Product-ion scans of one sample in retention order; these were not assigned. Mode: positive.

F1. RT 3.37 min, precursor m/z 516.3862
86.0519 18
104.0663 735
105.0695 57
132.0661 224
133.0694 33
144.0138 54
281.1010 21
516.3863 999

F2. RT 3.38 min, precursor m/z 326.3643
98.9429 46
104.9929 90
105.0296 40
171.9591 24
184.1791 22
186.1940 236
187.1985 40
196.0522 31
207.0566 34
326.3641 999

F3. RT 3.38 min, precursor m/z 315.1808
95.0426 84
131.0499 82
147.0471 87
157.0330 93
171.0512 190
187.0843 999
188.0895 101
199.0861 182
213.1042 157
313.2199 272

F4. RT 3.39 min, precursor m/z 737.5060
104.9926 71
247.0504 117
365.1030 285
366.1079 75
371.2293 127
381.1358 164
397.1330 264
398.1354 76
735.4904 953
737.5056 999

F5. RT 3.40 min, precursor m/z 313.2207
91.0102 181
93.0269 138
95.0433 128
105.0284 119
109.0612 175
121.0628 190
133.0294 264
137.0618 187
297.1120 234
313.2199 999

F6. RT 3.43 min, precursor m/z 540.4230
102.0503 99
123.0797 162
283.2458 402
284.2501 78
300.2745 25
340.3080 999
341.3116 239
342.3148 31
366.3255 58
540.4233 176

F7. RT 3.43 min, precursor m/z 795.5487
89.0158 7
117.0524 8
133.0512 16
177.0839 7
795.5485 999

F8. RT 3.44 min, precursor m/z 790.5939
115.0372 144
117.0529 999
118.0563 137
133.0487 178
155.0387 146
175.1040 758
233.1570 300
277.1999 197
291.2006 178
787.4211 159

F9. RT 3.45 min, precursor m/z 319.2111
102.9973 69
107.0455 92
147.0823 82
255.1922 115
271.1879 70
272.1829 400
273.1997 116
300.1794 999
301.1825 249
319.2110 215

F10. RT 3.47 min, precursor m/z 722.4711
102.9977 999
121.0270 158
133.0502 301
147.0332 280
165.0608 280
175.0674 161
233.1675 593
277.1981 871
278.2013 149
722.4720 382

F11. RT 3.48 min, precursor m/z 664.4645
89.0156 430
121.0268 247
133.0503 865
165.0606 292
177.0835 364
233.1679 867
277.1982 999
278.2018 213
647.4376 214
664.4651 224

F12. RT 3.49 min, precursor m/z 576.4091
89.0157 500
121.0271 398
133.0504 831
147.0467 278
165.0608 436
177.0834 366
233.1675 989
277.1984 999
278.2007 202
559.3832 186

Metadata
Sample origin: Pseudo-nitzschia multistriata
MS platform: impact HD
Study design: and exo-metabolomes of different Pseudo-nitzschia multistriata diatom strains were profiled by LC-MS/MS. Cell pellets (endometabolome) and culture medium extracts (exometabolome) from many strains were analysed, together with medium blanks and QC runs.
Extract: methanol; C18 solid phase extraction
Material: culture supernatant (exometabolome)
Data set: Pseudo-nitzschia multistriata
